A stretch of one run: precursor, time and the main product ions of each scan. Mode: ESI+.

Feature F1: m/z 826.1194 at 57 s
Strong [> 40 %] | 622.0279
Medium [10–40 %] | 188.0703 623.0294 205.0974

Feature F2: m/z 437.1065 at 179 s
Strong [> 40 %] | 371.0689 279.0915
Medium [10–40 %] | 204.0426 353.0583 335.0485 124.0868 156.0110 372.0721 108.0427
Weak [≤ 10 %] | 373.0634 336.0541 186.0359 298.0649 354.0580 180.0455 392.1561 307.0703 125.0912 250.0096 281.0918

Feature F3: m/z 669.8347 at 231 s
Strong [> 40 %] | 244.1279
Medium [10–40 %] | 147.0744 245.1316 285.1330 631.2642
Weak [≤ 10 %] | 500.2210 227.1006 257.1375 110.0696 413.1916 622.0306 613.2526 632.2641 323.2108 482.2156 169.1325 395.1805 351.2036 357.2123 70.0650 603.2724 130.0498 86.0956

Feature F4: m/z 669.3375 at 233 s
Strong [> 40 %] | 244.1276
Medium [10–40 %] | 147.0753 245.1298 631.2662 285.1340
Weak [≤ 10 %] | 500.2324 613.2618 227.1014 257.1349 632.2672 482.2049 70.0666 323.2087 395.1821 603.2714 169.1304 110.0736 413.1906 622.0234 351.2127 556.2650 324.2078 396.1703 555.2718

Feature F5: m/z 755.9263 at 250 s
Strong [> 40 %] | 211.1434 310.2130 755.9269
Medium [10–40 %] | 183.1490 409.2805 311.2144 381.2835 410.2828
Weak [≤ 10 %] | 597.3381 551.7852 212.1444 312.2231 552.2924 184.1488 129.0981 383.2100 86.0984 712.3766 285.1599 313.1453

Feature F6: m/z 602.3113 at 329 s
Strong [> 40 %] | 455.2571
Medium [10–40 %] | 456.2612 344.1394 352.2293 277.2146 295.2258 527.2756
Weak [≤ 10 %] | 457.2602 242.1207 326.2149 137.1304 370.2422 602.3097 249.2204 345.1445 528.2764 231.0425 309.1880 325.2214 353.2292 335.2044

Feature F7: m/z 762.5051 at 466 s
Strong [> 40 %] | 164.0086 621.4854 599.5034 762.5078 120.9661 622.4923
Medium [10–40 %] | 184.0721 719.4630 600.5020 720.4673 439.2230
Weak [≤ 10 %] | 145.9966 721.4740 760.6006 623.4971 165.0115 263.2401 601.5144

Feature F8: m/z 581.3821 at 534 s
Strong [> 40 %] | 581.3801
Medium [10–40 %] | 203.0513
Weak [≤ 10 %] | 301.2122

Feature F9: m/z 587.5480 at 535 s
Strong [> 40 %] | 587.5467
Weak [≤ 10 %] | 558.0242

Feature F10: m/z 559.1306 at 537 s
Strong [> 40 %] | 559.1309
Medium [10–40 %] | 223.0652
Weak [≤ 10 %] | 225.0569 357.0647 299.0595 224.0638 301.0612 287.0004 300.0642

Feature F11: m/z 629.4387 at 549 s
Strong [> 40 %] | 629.4376
Weak [≤ 10 %] | 627.4233

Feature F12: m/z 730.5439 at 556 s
Strong [> 40 %] | 184.0724 278.2474 550.4826
Medium [10–40 %] | 532.4763 266.2479 296.2552 279.2490 169.1595 587.5057 551.4894 520.4742 533.4757 272.2606 712.5380 382.3312
Weak [≤ 10 %] | 336.2918 364.3269 261.2166 254.2454 521.4784 383.3336 588.5137 348.2892 730.5391 93.0701 170.1620 352.3223 267.2505

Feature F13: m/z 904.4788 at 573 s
Strong [> 40 %] | 305.9797 904.4786
Medium [10–40 %] | 306.9817
Weak [≤ 10 %] | 738.5020 303.9834 599.4977 307.9817 576.5052 104.1078 164.0078

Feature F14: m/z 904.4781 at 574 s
Strong [> 40 %] | 305.9799 904.4784
Medium [10–40 %] | 306.9799
Weak [≤ 10 %] | 307.9791 738.5026 184.0742 289.9839 303.9923 760.4735

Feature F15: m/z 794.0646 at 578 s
Strong [> 40 %] | 184.0725
Medium [10–40 %] | 782.5677 146.9812
Weak [≤ 10 %] | 621.4857 745.4736 196.0722 185.0751 599.5070 746.4808 783.5818 622.4867

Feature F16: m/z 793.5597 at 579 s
Strong [> 40 %] | 184.0725
Medium [10–40 %] | 782.5710 745.4830 146.9811
Weak [≤ 10 %] | 621.4846 783.5717 622.4891 185.0747 746.4777 599.5018 196.0708 86.0962

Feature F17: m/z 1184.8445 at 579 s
Strong [> 40 %] | 184.0723 804.5530 782.5676
Medium [10–40 %] | 805.5550 783.5730 745.4763 621.4890
Weak [≤ 10 %] | 784.5740 146.9816 622.4869 746.4843 806.5553 185.0780 599.5004

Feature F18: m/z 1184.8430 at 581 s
Strong [> 40 %] | 184.0724 804.5529 782.5707
Medium [10–40 %] | 805.5557 783.5720 745.4777 621.4877 146.9804
Weak [≤ 10 %] | 806.5555 185.0755 746.4847 784.5757 622.4931 309.2770 1184.8429 807.5601

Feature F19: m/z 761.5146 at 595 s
Strong [> 40 %] | 575.5038
Medium [10–40 %] | 576.5071 184.0730 498.3790
Weak [≤ 10 %] | 577.5132 313.2739 239.2352 350.2697 337.2744 263.2369

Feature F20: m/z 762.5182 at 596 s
Strong [> 40 %] | 575.5035
Medium [10–40 %] | 576.5077 760.6088 184.0738
Weak [≤ 10 %] | 498.3784 577.5089 313.2746 350.2688 239.2355 337.2715 263.2369

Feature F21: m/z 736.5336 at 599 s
Strong [> 40 %] | 736.5344
Weak [≤ 10 %] | 599.5028 601.5155 164.0080 597.4855 734.5923 184.0742 575.5051 600.5078 695.4595 120.9647 306.2788 263.2351 482.3079 137.1319 439.2197 337.2697

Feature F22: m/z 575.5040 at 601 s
Strong [> 40 %] | 573.4965
Medium [10–40 %] | 575.5035
Weak [≤ 10 %] | 109.0988 123.1152 239.2379 137.1302

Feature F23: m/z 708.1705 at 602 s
Strong [> 40 %] | 571.4728
Medium [10–40 %] | 572.4784
Weak [≤ 10 %] | 135.1161 708.1674 306.2757 278.2427 309.2459

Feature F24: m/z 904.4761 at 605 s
Strong [> 40 %] | 305.9805 904.4748
Medium [10–40 %] | 306.9811
Weak [≤ 10 %] | 303.9863 307.9816 104.1072 289.9872 599.5047

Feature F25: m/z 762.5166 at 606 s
Strong [> 40 %] | 575.5042 576.5074
Medium [10–40 %] | 760.6091 498.3787 184.0721
Weak [≤ 10 %] | 577.5092 499.3825 350.2675 239.2355 337.2740 263.2366 313.2732 109.1009

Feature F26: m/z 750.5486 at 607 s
Strong [> 40 %] | 750.5497
Weak [≤ 10 %] | 496.3219

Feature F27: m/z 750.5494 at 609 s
Strong [> 40 %] | 750.5500
Weak [≤ 10 %] | 496.3245

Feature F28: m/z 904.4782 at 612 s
Strong [> 40 %] | 305.9799 904.4795
Medium [10–40 %] | 306.9810
Weak [≤ 10 %] | 599.5033 307.9816 104.1074 600.5062

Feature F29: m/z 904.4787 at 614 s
Strong [> 40 %] | 305.9796 904.4779
Medium [10–40 %] | 306.9800 599.5041
Weak [≤ 10 %] | 600.5081 303.9861 188.0890 104.1057 759.4586 601.5053 902.4788 307.9813 760.4904 289.9873

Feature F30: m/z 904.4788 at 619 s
Strong [> 40 %] | 305.9799 599.5040 904.4739
Medium [10–40 %] | 600.5057 308.0491 188.0895 306.9803 601.5140
Weak [≤ 10 %] | 303.9864 263.2336 290.0412 884.5629 307.9812 289.9872 902.4793 602.5196

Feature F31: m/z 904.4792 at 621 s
Strong [> 40 %] | 305.9796 904.4781
Medium [10–40 %] | 599.5037 600.5088 306.9813
Weak [≤ 10 %] | 188.0919 303.9856 307.9799 734.5593 601.5090 308.0487 263.2395

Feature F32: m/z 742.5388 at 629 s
Strong [> 40 %] | 601.5195 184.0733 599.5016 602.5239
Medium [10–40 %] | 299.0610 600.5052 359.0293 598.4936 575.5039 167.0551 300.0627 603.5317 415.0372 149.0448 281.0515 337.2753 355.0659 225.0388
Weak [≤ 10 %] | 147.0654 91.0573 301.0623 306.2761 239.0955 416.0417 265.2563 285.0056 263.2382 308.2916

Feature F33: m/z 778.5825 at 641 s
Strong [> 40 %] | 184.0726 778.5811
Weak [≤ 10 %] | 185.0758

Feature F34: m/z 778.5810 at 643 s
Strong [> 40 %] | 778.5812 184.0726
Weak [≤ 10 %] | 185.0752

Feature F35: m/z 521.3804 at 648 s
Strong [> 40 %] | 521.3837
Medium [10–40 %] | 411.3478 347.1801 321.1952

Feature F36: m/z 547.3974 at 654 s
Strong [> 40 %] | 547.3990
Medium [10–40 %] | 243.1580 298.3442 437.3662 265.1387 277.2117 99.0801

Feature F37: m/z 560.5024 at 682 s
Strong [> 40 %] | 560.5016
Medium [10–40 %] | 559.5176
Weak [≤ 10 %] | 560.4270

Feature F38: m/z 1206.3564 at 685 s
Strong [> 40 %] | 1206.3574 309.2791
Weak [≤ 10 %] | 310.2820 265.2527 1204.3923 1203.3871

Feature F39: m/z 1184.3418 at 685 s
Strong [> 40 %] | 1184.3428 309.2789
Medium [10–40 %] | 310.2802
Weak [≤ 10 %] | 265.2535 1182.3629 1181.8405 1181.3656

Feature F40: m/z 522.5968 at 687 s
Strong [> 40 %] | 522.5948
Weak [≤ 10 %] | 298.3499

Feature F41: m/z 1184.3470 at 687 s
Strong [> 40 %] | 1184.3428
Medium [10–40 %] | 309.2784 310.2814
Weak [≤ 10 %] | 1182.3624 265.2502 1180.3431 1181.8589 1180.8313 1181.3402

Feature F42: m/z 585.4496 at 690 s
Strong [> 40 %] | 585.4492
Weak [≤ 10 %] | 529.3856 558.0168

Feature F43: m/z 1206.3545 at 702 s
Strong [> 40 %] | 1206.3578 309.2781
Weak [≤ 10 %] | 310.2822 1203.8915 1204.3849 265.2513 441.3559 1171.8560 745.5096

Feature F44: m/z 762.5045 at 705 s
Strong [> 40 %] | 101.0709 164.0080 762.5088 621.4867
Medium [10–40 %] | 719.4606 120.9649 599.5117 622.4904 760.6036 498.3766 600.5043 720.4657
Weak [≤ 10 %] | 439.2258 499.3771 482.2677 182.0186 639.4857 500.3915 263.2372 102.0704 98.0705

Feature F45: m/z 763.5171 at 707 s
Strong [> 40 %] | 101.0709
Medium [10–40 %] | 164.0080 621.4855 599.5031 763.5109
Weak [≤ 10 %] | 120.9658 719.4647 720.4687 622.4901 102.0734 439.2238 600.5050 761.6193 760.6021

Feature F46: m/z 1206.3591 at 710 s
Strong [> 40 %] | 1206.3578
Medium [10–40 %] | 309.2782
Weak [≤ 10 %] | 310.2793 1203.8673 1204.3607 266.2556 149.1305 701.4673 247.2374

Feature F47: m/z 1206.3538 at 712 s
Strong [> 40 %] | 1206.3580
Medium [10–40 %] | 309.2789
Weak [≤ 10 %] | 310.2800 1204.3805 1203.8580 1203.3766 311.2868 569.3962

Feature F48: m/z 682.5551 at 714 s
Strong [> 40 %] | 150.0538 551.3293
Medium [10–40 %] | 495.2713 607.3892 295.8987

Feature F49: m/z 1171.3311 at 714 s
Strong [> 40 %] | 1171.3397
Medium [10–40 %] | 309.2799
Weak [≤ 10 %] | 283.2604 1168.8604 310.2792 1168.3706 265.2510

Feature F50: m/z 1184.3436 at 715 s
Strong [> 40 %] | 1184.3439
Medium [10–40 %] | 309.2786
Weak [≤ 10 %] | 310.2834 1181.8706 1182.3641 1180.8383 265.2511 1180.3503 1181.3544 311.2867 283.2615

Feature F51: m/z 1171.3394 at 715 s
Strong [> 40 %] | 1171.3351
Medium [10–40 %] | 309.2791
Weak [≤ 10 %] | 310.2809 283.2643 284.2672 1169.3589 1168.8557

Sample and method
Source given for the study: food metagenome
MS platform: maXis
Method: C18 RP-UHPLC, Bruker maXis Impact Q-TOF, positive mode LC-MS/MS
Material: food and beverage
Extract: ethanol
Data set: Global Foodomics dataset 3500
Repository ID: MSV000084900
